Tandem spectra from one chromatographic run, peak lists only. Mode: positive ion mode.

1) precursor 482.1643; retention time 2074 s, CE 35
large, > 30 %:
464.2936
medium, 5–30 %:
150.9794, 152.0734, 170.0150, 446.2964, 463.4822
small, ≤ 5 %:
295.2228, 314.3289, 332.2172, 333.2346

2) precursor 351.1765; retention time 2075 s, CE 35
large, > 30 %:
266.1317
medium, 5–30 %:
248.1797, 333.2408
small, ≤ 5 %:
214.2350, 292.1189

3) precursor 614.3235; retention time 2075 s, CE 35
large, > 30 %:
452.2686, 453.2635, 596.4997, 604.9494
medium, 5–30 %:
481.7118, 502.9171, 511.4509, 569.6135, 578.3669, 580.1234

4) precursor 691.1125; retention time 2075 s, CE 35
large, > 30 %:
511.3073, 514.3671, 527.2780, 528.3445, 561.1664, 641.9349, 645.1458, 654.7274, 671.8517, 672.7029

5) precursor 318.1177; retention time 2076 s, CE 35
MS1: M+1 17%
large, > 30 %:
138.9647, 300.7966
medium, 5–30 %:
180.0474, 201.1425, 298.9078, 300.0213
small, ≤ 5 %:
244.2303, 256.2043, 290.2426, 308.7998

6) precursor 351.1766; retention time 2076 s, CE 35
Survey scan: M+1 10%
large, > 30 %:
266.0667
medium, 5–30 %:
248.1475, 333.3160
small, ≤ 5 %:
214.1730, 292.2574

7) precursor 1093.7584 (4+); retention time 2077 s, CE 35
large, > 30 %:
814.6465, 831.7880, 946.8739, 1003.4780, 1134.9128, 1408.2452, 1770.9362
medium, 5–30 %:
407.0910, 868.2203, 1076.7881

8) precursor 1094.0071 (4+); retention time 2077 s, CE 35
large, > 30 %:
1003.5756, 1124.4756, 1138.3335, 1305.3621, 1341.4823, 1361.1761, 1366.1357, 1514.5502, 1537.5458, 1634.9612

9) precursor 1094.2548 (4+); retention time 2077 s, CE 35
large, > 30 %:
776.9650, 871.0505, 1075.8137, 1138.7112, 1221.8507, 1283.5811, 1305.2229, 1693.0837, 1743.8870, 1772.1246

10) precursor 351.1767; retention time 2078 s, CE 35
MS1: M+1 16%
large, > 30 %:
266.1198
medium, 5–30 %:
248.1902, 333.1154
small, ≤ 5 %:
214.1433, 292.1428

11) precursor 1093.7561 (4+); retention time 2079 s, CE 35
large, > 30 %:
1304.7751, 1389.1962
medium, 5–30 %:
444.1372, 963.5830, 985.8038, 1026.6791, 1027.5806, 1041.8304
small, ≤ 5 %:
888.5890, 1707.1433

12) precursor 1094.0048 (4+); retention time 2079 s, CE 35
large, > 30 %:
509.2411, 678.3115, 832.6439, 882.9576, 1034.0963, 1138.6917, 1162.2019, 1289.7068, 1295.5398, 1340.4435

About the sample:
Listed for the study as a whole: Petroselinum crispum, blank sample
Instrument: LTQ-FT (Thermo Fisher Scientific)
Sample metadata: treatment: cultivation shelf grown; cultivar: Paramount; organism: Petroselinum crispum; tissue: root
Title: LC-MS analysis of parsley
